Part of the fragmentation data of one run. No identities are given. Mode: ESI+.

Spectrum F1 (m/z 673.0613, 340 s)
M/Z,int [%]
232.9475,2
383.1204,3
384.1258,3
396.1250,5
397.1342,8
398.1408,5
400.1189,2
412.1197,2
461.1648,2
462.1703,2
489.1605,10
490.1673,17
501.1597,2
517.1553,3
518.1594,6
524.0380,4
616.0648,4
617.0720,21
628.0609,3
644.0527,8
645.0670,72
673.0613,100

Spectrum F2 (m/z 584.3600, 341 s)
M/Z,int [%]
81.0701,2
91.9062,1
95.0854,2
107.0857,1
109.1017,1
119.0858,2
121.1013,2
145.0320,2
149.1331,1
150.0776,90
163.1487,1
192.0878,2
222.0993,3
276.0894,1
312.1129,100
369.8341,1
535.5457,1
584.3611,22

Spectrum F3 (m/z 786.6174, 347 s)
M/Z,int [%]
85.0289,2
86.0966,9
91.9045,2
113.0599,4
125.0003,5
184.0737,100
417.2979,6
419.3101,2
529.2842,1
616.9657,1
699.5541,46
712.5867,10
786.6207,28

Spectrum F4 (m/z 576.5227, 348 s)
M/Z,int [%]
184.0738,3
294.3167,4
335.3412,4
336.3366,4
363.3381,5
365.3657,2
377.3654,44
378.3501,4
381.3492,5
393.3604,4
395.3747,31
398.3753,2
405.3601,9
423.3702,27
438.3312,3
445.4364,3
470.8513,3
491.4323,7
502.6104,3
508.4627,5
557.9338,2
576.5211,100

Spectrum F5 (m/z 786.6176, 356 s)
M/Z,int [%]
85.0285,2
86.0966,11
91.9032,2
113.0599,4
124.0948,1
124.9999,6
184.0735,100
280.2383,1
297.8852,1
395.3157,2
417.2994,8
430.3309,1
699.5538,54
712.5881,12
736.8426,1
786.6209,43

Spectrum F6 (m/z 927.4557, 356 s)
M/Z,int [%]
138.9754,6
209.0788,16
223.0943,68
241.1053,19
309.1317,47
323.1473,75
335.1076,6
341.1584,7
382.6795,6
397.9498,8
409.1841,24
423.2008,26
441.2092,9
509.2382,18
523.2531,12
609.2873,16
709.3471,9
728.3110,6
853.3964,6
927.4575,100

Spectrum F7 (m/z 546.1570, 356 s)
M/Z,int [%]
77.0193,1
77.8776,1
93.1046,1
140.8426,2
397.1349,3
400.1271,3
425.1286,5
461.1629,2
489.1578,5
490.1662,8
501.1583,6
517.1548,19
518.1622,23
528.4802,3
529.1537,4
546.1573,100

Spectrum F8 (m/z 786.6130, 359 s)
M/Z,int [%]
85.0289,2
86.0967,10
91.9021,1
113.0598,2
125.0003,4
184.0737,100
395.3168,1
417.2972,3
430.3281,2
699.5552,45
712.5888,8
786.6205,29

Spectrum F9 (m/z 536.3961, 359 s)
M/Z,int [%]
79.0100,2
108.8876,3
172.1407,2
433.3289,20
449.3243,100
524.1919,3
536.3967,47

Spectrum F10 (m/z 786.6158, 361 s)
M/Z,int [%]
86.0966,10
91.9051,2
113.0597,3
125.0003,6
184.0736,100
395.3172,2
417.2994,5
430.3305,2
452.1672,1
699.5543,49
712.5853,9
786.6207,28

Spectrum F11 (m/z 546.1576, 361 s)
M/Z,int [%]
79.8768,2
197.9736,2
248.9072,2
373.9682,2
400.1206,4
425.1302,4
489.1580,4
490.1675,7
501.1590,5
517.1558,20
518.1641,19
528.4762,3
529.1510,2
546.1572,100

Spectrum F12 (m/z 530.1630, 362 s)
M/Z,int [%]
380.1299,1
381.1384,1
383.1190,1
384.1266,2
396.1254,1
397.1358,1
400.1207,2
409.1350,2
425.1296,3
459.1474,1
472.1570,1
473.1652,6
474.1729,6
485.1645,4
500.1501,1
501.1605,23
502.1681,23
513.1604,2
530.1630,100

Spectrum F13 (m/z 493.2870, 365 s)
M/Z,int [%]
90.9769,2
97.0286,100
104.9681,4
122.9786,2
138.9737,3
164.9884,6
195.0001,27
218.9998,4
220.9346,2
237.0109,16
263.8591,1
276.0480,1
288.9225,2
364.1751,2
475.2795,2
493.2870,89

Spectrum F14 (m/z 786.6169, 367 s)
M/Z,int [%]
85.0286,2
86.0967,11
91.9021,2
91.9070,1
113.0599,4
125.0002,4
126.0920,1
142.1228,1
184.0736,100
395.3188,3
417.2982,5
430.3299,2
438.4096,1
446.3616,2
699.5540,69
712.5863,13
727.5612,1
786.6218,45

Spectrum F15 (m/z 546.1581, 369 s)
M/Z,int [%]
91.9036,2
96.9228,3
175.1482,2
363.8864,2
397.1365,3
400.1190,3
489.1592,6
490.1655,7
501.1600,6
517.1554,20
518.1615,21
525.2283,3
528.4830,4
529.1505,5
546.1572,100

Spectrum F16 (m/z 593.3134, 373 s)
M/Z,int [%]
159.0279,78
321.0631,3
431.2783,100
593.3133,89

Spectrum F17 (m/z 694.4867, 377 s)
M/Z,int [%]
81.0697,2
97.1014,4
115.0866,12
116.0709,3
129.1023,3
140.0683,38
197.1151,3
377.3065,5
417.2981,5
517.3876,3
573.4131,100
577.4062,18
591.4230,28
607.4150,20
694.4890,46

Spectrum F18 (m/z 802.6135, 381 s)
M/Z,int [%]
91.9057,7
91.9580,4
95.0856,5
95.9486,4
115.9364,4
140.0683,72
155.8307,5
184.0734,31
228.8577,4
417.2993,23
463.5615,4
478.8804,5
603.7766,5
621.9791,5
681.5433,100
685.5417,7
715.5501,32
740.6138,7
753.1049,5
802.6186,53

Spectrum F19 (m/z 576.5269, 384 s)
M/Z,int [%]
96.0808,3
268.2999,2
294.3155,4
321.3265,3
335.3421,5
336.3374,5
351.3380,2
360.3372,2
363.3376,5
365.3645,4
377.3642,47
378.3481,5
381.3483,3
393.3589,4
395.3747,31
398.3741,2
405.3590,9
406.3426,2
423.3695,32
491.4319,7
508.4587,6
576.5216,100

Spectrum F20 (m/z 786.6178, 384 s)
M/Z,int [%]
85.0285,2
86.0966,10
104.1071,1
113.0597,3
125.0001,4
184.0736,100
395.3159,2
417.2985,7
430.3300,2
699.5544,53
712.5853,12
786.6215,36

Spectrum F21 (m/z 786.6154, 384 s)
M/Z,int [%]
85.0287,1
86.0967,10
91.9043,1
113.0600,5
125.0000,4
184.0736,100
395.3142,2
417.2987,7
419.3138,2
430.3326,2
627.0690,1
699.5545,59
712.5856,11
786.6215,36

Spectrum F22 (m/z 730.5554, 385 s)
M/Z,int [%]
81.0702,3
83.0857,4
95.0857,4
113.0596,7
121.1013,4
135.1170,5
163.8034,2
184.0739,18
206.0691,2
244.9102,2
322.2960,2
367.2834,3
389.2664,10
391.2852,3
402.2971,3
418.3305,3
433.6683,2
575.5072,4
589.5178,10
643.4922,100
656.5215,17
730.5605,52

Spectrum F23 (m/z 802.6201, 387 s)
M/Z,int [%]
76.0304,6
86.0966,10
91.9046,7
102.9223,5
140.0684,81
146.9825,5
149.0955,5
184.0738,50
377.3065,9
417.2976,34
496.7916,6
551.1575,6
572.7808,8
657.8746,7
681.5458,100
685.5342,9
715.5510,25
740.6118,7
743.5486,8
802.6177,70

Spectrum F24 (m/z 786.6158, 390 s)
M/Z,int [%]
85.0285,3
86.0966,12
113.0598,4
125.0000,5
142.1225,1
184.0736,100
395.3179,2
417.2973,7
430.3302,2
699.5545,60
712.5868,11
786.6218,37

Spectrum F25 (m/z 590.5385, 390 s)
M/Z,int [%]
96.0809,5
268.3002,14
294.3177,3
308.3318,3
321.3266,4
335.3425,12
350.3530,3
351.3383,3
353.3534,3
363.3377,8
381.3485,10
391.3802,44
392.3636,3
407.3769,5
409.3907,22
412.3902,13
419.3767,7
437.3861,32
454.4134,2
505.4505,4
522.4733,7
590.5385,100

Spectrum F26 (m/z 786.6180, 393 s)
M/Z,int [%]
85.0286,2
86.0966,11
113.0600,4
125.0000,5
142.1224,2
184.0736,100
395.3165,2
417.2979,6
419.3136,1
430.3308,2
683.5591,1
699.5545,65
712.5844,13
786.6226,39

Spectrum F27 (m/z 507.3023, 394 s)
M/Z,int [%]
97.0286,100
104.9680,4
115.0391,2
122.9788,2
138.9735,2
162.9731,2
164.9893,5
176.9889,1
195.0000,27
218.9999,3
237.0106,17
489.2917,1
507.3029,87

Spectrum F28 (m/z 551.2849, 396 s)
M/Z,int [%]
81.0700,3
83.0856,2
85.1013,1
95.0854,5
109.1016,1
121.1026,2
123.1162,1
135.1174,2
137.1317,1
146.9752,1
149.1322,1
431.3222,1
435.2179,5
451.2487,2
477.2296,2
478.2354,2
493.2251,7
508.2472,16
509.2530,4
515.2742,2
533.2800,100
536.2390,3

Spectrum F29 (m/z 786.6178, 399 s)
M/Z,int [%]
85.0286,3
86.0966,10
113.0600,5
124.9999,5
142.1231,1
184.0736,100
345.2767,1
395.3147,3
408.3486,1
417.2987,10
419.3161,1
430.3292,3
438.3924,1
446.3589,1
683.5579,1
699.5544,86
712.5866,17
727.5587,1
786.6221,52

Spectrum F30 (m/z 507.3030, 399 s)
M/Z,int [%]
85.1014,1
97.0286,100
104.9682,4
115.0391,1
122.9785,3
138.9737,2
162.9736,1
164.9896,5
176.9904,2
194.9999,28
218.9998,3
237.0107,15
489.2916,1
507.3028,90

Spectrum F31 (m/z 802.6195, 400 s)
M/Z,int [%]
81.0701,2
86.0968,7
91.9067,3
122.0575,4
124.9999,2
134.8661,3
140.0683,73
176.0560,3
184.0738,34
377.3065,7
410.3987,4
417.2980,24
436.3799,3
518.0925,3
523.0358,3
619.4722,4
632.6898,3
681.5445,100
685.5334,7
715.5486,23
740.6152,11
802.6196,57

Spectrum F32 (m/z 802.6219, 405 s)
M/Z,int [%]
85.0288,4
86.0965,5
125.0006,6
140.0684,61
146.9827,4
184.0737,43
352.1843,4
373.0037,4
377.3046,8
392.3897,9
410.4004,9
417.2987,28
467.9777,4
522.4578,4
549.7687,4
619.4700,4
681.5435,100
685.5386,8
699.5646,5
715.5504,29
740.6151,10
802.6185,64

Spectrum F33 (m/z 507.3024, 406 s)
M/Z,int [%]
97.0286,100
104.9682,5
111.0445,3
115.0393,1
122.9788,2
138.9739,2
164.9894,6
195.0000,28
218.9994,3
237.0106,16
489.2901,1
507.3028,96

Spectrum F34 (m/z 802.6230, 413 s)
M/Z,int [%]
86.0967,7
90.9639,3
91.9042,6
97.1005,2
106.0188,3
108.1004,3
124.9996,2
140.0684,68
184.0737,35
377.3062,4
399.2894,4
410.3971,3
417.2974,26
681.5435,100
685.5377,7
699.5609,3
715.5508,27
740.6113,10
802.6224,50

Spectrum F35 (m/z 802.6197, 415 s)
M/Z,int [%]
86.0967,7
95.0858,5
105.9001,4
140.0684,74
184.0736,50
194.0960,4
377.3071,8
396.1200,6
417.2976,29
681.5446,100
685.5269,5
715.5498,29
740.6221,9
802.6193,63

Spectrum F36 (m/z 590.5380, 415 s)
M/Z,int [%]
96.0808,3
282.3154,3
308.3325,4
335.3430,6
349.3582,3
350.3540,5
363.3376,3
365.3536,2
377.3549,3
379.3820,3
381.3497,3
391.3800,44
392.3642,4
395.3662,2
407.3721,2
409.3911,26
412.3907,9
419.3740,9
437.3860,30
505.4468,6
522.4734,4
590.5378,100

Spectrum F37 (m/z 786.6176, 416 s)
M/Z,int [%]
85.0286,3
86.0967,11
104.1073,1
113.0601,5
125.0000,4
142.1232,1
184.0736,100
395.3155,3
417.2985,8
419.3159,1
430.3308,3
446.3577,1
683.5573,2
699.5540,67
712.5854,13
727.5500,1
786.6212,44

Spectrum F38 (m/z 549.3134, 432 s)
M/Z,int [%]
81.0701,3
83.0858,2
85.1013,2
95.0857,4
97.0286,96
104.9681,2
109.1017,2
115.0391,2
138.9738,2
164.9899,2
194.9995,3
218.9997,8
237.0117,2
279.0219,4
294.3150,2
308.3319,3
337.3224,3
340.3578,2
353.3544,5
489.2950,2
505.2608,2
549.3133,100

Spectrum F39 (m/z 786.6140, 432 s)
M/Z,int [%]
85.0286,2
86.0966,10
113.0598,3
125.0000,5
142.1227,1
184.0736,100
395.3173,2
417.2983,7
430.3303,1
699.5542,47
712.5854,10
786.6212,32

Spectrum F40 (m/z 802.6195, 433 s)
M/Z,int [%]
86.0966,7
91.9066,2
122.0572,3
140.0684,62
184.0737,42
215.2092,2
377.3043,5
417.2993,18
431.4186,2
508.1496,3
524.5462,3
559.5726,3
619.4711,3
681.5441,100
685.5348,9
715.5473,28
740.6192,11
758.6288,4
785.0347,3
802.6199,51

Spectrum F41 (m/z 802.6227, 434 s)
M/Z,int [%]
75.9556,3
86.0967,8
91.9923,3
140.0684,71
184.0736,53
185.0759,3
227.9641,3
233.7970,3
362.6654,3
377.3062,4
417.2978,29
583.5169,3
613.5198,3
619.4689,4
665.8741,4
681.5430,100
685.5388,10
715.5536,28
740.6172,15
741.1512,3
802.6207,68

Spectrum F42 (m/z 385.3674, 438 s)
M/Z,int [%]
81.0702,75
83.0858,57
85.0650,15
85.1014,16
93.0702,10
95.0857,100
97.1014,68
99.0803,14
109.1014,78
111.1171,23
113.0961,13
121.1014,12
123.1169,41
125.1326,12
135.1169,16
137.1324,20
149.1325,11
151.1484,14
165.1639,11
331.3367,34
349.3470,14
367.3576,12

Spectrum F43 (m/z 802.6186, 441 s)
M/Z,int [%]
81.0701,3
84.0499,3
86.0967,8
122.0573,4
140.0684,70
184.0737,42
377.3061,4
399.2879,3
417.2974,25
422.8688,3
681.4471,3
681.5441,100
685.5369,8
699.5512,6
715.5473,24
740.6141,9
802.6199,62

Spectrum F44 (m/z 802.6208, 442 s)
M/Z,int [%]
86.0967,6
91.9031,6
101.1368,2
121.0298,3
125.0002,3
140.0684,65
184.0736,35
214.9638,3
276.2845,3
377.3046,6
417.2979,25
675.5731,3
681.5439,100
685.5381,7
715.5494,29
740.6180,12
802.6166,62

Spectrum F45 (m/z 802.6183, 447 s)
M/Z,int [%]
83.9334,2
91.9077,2
122.0576,3
140.0684,69
184.0737,40
185.0777,3
194.2059,2
206.8158,2
303.1109,2
377.3041,5
417.2977,29
681.5440,100
685.5378,6
689.5097,3
714.4531,3
715.5480,28
740.6144,14
802.6234,49

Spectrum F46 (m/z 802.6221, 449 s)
M/Z,int [%]
86.0965,6
91.9029,4
91.9077,3
92.0523,3
124.9993,3
140.0683,67
180.1951,3
184.0737,48
325.2747,8
377.3068,6
399.2885,3
417.2983,25
573.4162,7
573.9029,3
681.5429,100
685.5399,4
715.5518,40
740.6204,7
776.5101,3
802.6211,60

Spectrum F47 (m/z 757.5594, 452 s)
M/Z,int [%]
82.0654,3
93.0702,2
95.0856,2
109.1015,2
144.0657,1
160.0609,3
170.0447,4
188.0557,5
206.0662,39
224.0765,2
258.2434,3
264.2693,6
276.2691,100
294.2793,4
452.2996,2
482.3118,17
516.4060,2
516.4784,17
534.4891,7
670.5110,11
683.5397,2
739.5462,12

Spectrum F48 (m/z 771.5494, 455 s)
M/Z,int [%]
81.0701,5
83.0859,3
85.1016,3
95.0856,5
97.1017,2
109.1020,3
146.9438,2
162.8547,2
176.9932,5
184.0737,9
185.0774,3
195.0032,100
207.0996,3
397.2721,61
477.0129,2
577.5216,10
587.4467,9
599.5046,4
739.5308,3
771.5547,90

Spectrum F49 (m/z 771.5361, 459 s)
M/Z,int [%]
81.0704,4
83.0858,3
85.1015,2
95.0858,7
97.1017,2
109.1016,2
118.0867,2
121.1016,2
176.9928,4
184.0737,8
195.0032,100
252.1451,5
312.1321,2
397.2721,30
407.4113,2
500.2860,2
501.2885,3
577.5225,8
587.4417,2
599.4983,4
708.0449,2
739.5168,6

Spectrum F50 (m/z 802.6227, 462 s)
M/Z,int [%]
85.9387,2
86.0967,6
91.9025,4
91.9078,3
140.0684,65
184.0736,41
201.1237,3
311.2603,3
339.2903,3
347.2225,6
377.3030,3
399.2905,3
417.2983,27
436.2272,3
605.4424,3
681.5445,100
685.5400,7
699.5589,4
715.5290,37
740.6138,8
802.6187,59

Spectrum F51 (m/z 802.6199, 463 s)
M/Z,int [%]
86.0967,4
91.9058,4
109.1016,2
124.9997,2
140.0684,65
184.0738,36
270.1021,3
278.8042,2
347.2210,4
377.3057,8
391.2787,3
399.2883,3
417.2983,27
433.2914,3
545.6161,3
681.5443,100
685.5384,7
715.5240,41
740.6141,10
802.6256,68

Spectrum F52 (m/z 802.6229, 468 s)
M/Z,int [%]
86.0967,7
91.9031,3
114.0888,3
122.0578,3
140.0684,74
146.9824,4
184.0736,38
311.2575,2
377.3055,7
399.2888,4
417.2985,31
436.3804,2
619.4744,3
640.4769,4
653.5347,3
681.5444,100
685.5353,6
699.5541,5
715.5480,28
719.5280,2
740.6193,14
802.6291,56

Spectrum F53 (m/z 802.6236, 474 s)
M/Z,int [%]
86.0968,9
91.9044,3
95.0861,3
114.0892,3
130.8664,2
140.0684,77
146.9822,6
184.0737,36
342.0735,2
377.3082,5
399.2905,4
417.2990,28
436.3813,2
517.1841,2
619.4702,6
681.5444,100
685.5409,8
715.5485,31
740.6212,13
743.4553,3
802.6218,61

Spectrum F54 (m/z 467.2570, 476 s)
M/Z,int [%]
112.0752,2
125.0962,2
145.0723,2
232.1447,2
288.7077,2
294.3163,6
467.2569,100

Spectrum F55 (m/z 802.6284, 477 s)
M/Z,int [%]
81.0703,2
86.0967,11
95.0857,4
122.0576,3
125.0000,3
140.0684,71
146.9822,17
184.0736,37
313.2751,3
377.3051,7
399.2918,3
417.2992,24
619.4696,21
653.5397,3
681.5439,100
685.5360,8
699.5573,4
715.5502,34
728.6062,2
740.6171,11
743.4651,8
802.6237,57

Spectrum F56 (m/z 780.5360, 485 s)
M/Z,int [%]
86.0966,10
118.0865,4
125.0000,5
146.9819,1
184.0736,100
236.1497,5
252.1446,12
484.2908,3
498.3785,4
500.3974,1
516.3897,8
748.5374,3

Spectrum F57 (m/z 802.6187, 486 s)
M/Z,int [%]
86.0966,19
95.0858,4
113.0598,5
140.0684,71
142.1231,4
146.9819,30
184.0736,44
313.2762,4
321.1679,46
361.1982,4
377.3050,8
399.2899,4
417.2986,27
433.2182,6
619.4705,38
681.5438,100
685.5354,5
699.5507,6
715.4673,100
728.5054,5
740.6184,9
743.4567,16

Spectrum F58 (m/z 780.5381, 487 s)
M/Z,int [%]
86.0966,12
104.1075,1
118.0864,4
125.0000,6
144.1019,1
146.9821,1
184.0736,100
236.1497,6
252.1445,11
454.3895,1
466.2836,1
482.3833,1
484.2909,3
498.3791,5
516.3894,8
748.5372,5

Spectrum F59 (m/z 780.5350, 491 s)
M/Z,int [%]
86.0967,11
118.0865,4
125.0000,5
146.9818,1
184.0737,100
236.1500,3
252.1446,12
498.3788,5
516.3904,9
748.5366,1

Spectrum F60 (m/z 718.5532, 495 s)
M/Z,int [%]
81.0715,6
83.0872,5
85.0300,2
85.1028,3
86.0979,5
93.0714,2
95.0871,10
97.1028,4
109.1030,6
113.0615,7
121.1031,3
123.1187,2
135.1190,3
184.0735,40
377.2664,6
389.2668,5
432.3680,2
563.5046,21
577.5196,35
631.4913,100
644.5225,22
718.5591,59

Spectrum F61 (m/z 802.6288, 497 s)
M/Z,int [%]
86.0966,20
91.9052,3
95.0857,4
125.0001,3
140.0683,69
146.9817,17
184.0735,89
185.0753,3
313.2754,4
377.3050,8
394.4321,3
399.2886,4
417.2984,24
619.4695,21
681.5432,100
685.5351,6
699.5629,3
715.5527,25
740.6122,12
743.4515,9
791.7930,2
802.6235,57

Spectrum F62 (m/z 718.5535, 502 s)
M/Z,int [%]
81.0671,3
81.0725,7
83.0827,2
83.0882,5
85.0311,2
85.1039,2
86.0991,3
95.0814,4
95.0883,9
97.1039,3
109.1044,5
113.0628,5
123.1202,3
135.1201,3
184.0775,41
377.2693,5
389.2658,4
563.5039,22
577.5197,43
631.4919,100
644.5223,22
718.5601,59

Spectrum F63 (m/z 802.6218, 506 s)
M/Z,int [%]
86.0965,12
93.0703,3
95.0498,2
95.0856,3
122.0582,2
124.9999,3
140.0684,66
146.9818,13
184.0737,62
236.1504,3
313.2750,4
377.3048,7
399.2852,3
417.2981,24
619.4693,10
681.5439,100
685.5384,5
699.5555,3
715.5469,27
740.6201,12
743.4567,4
802.6205,53

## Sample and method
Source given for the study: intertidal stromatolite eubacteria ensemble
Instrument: Q Exactive
Preparation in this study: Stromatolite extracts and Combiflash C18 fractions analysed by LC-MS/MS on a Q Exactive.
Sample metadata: setting: intertidal pool; flag: 10; material: stromatolite
Dataset: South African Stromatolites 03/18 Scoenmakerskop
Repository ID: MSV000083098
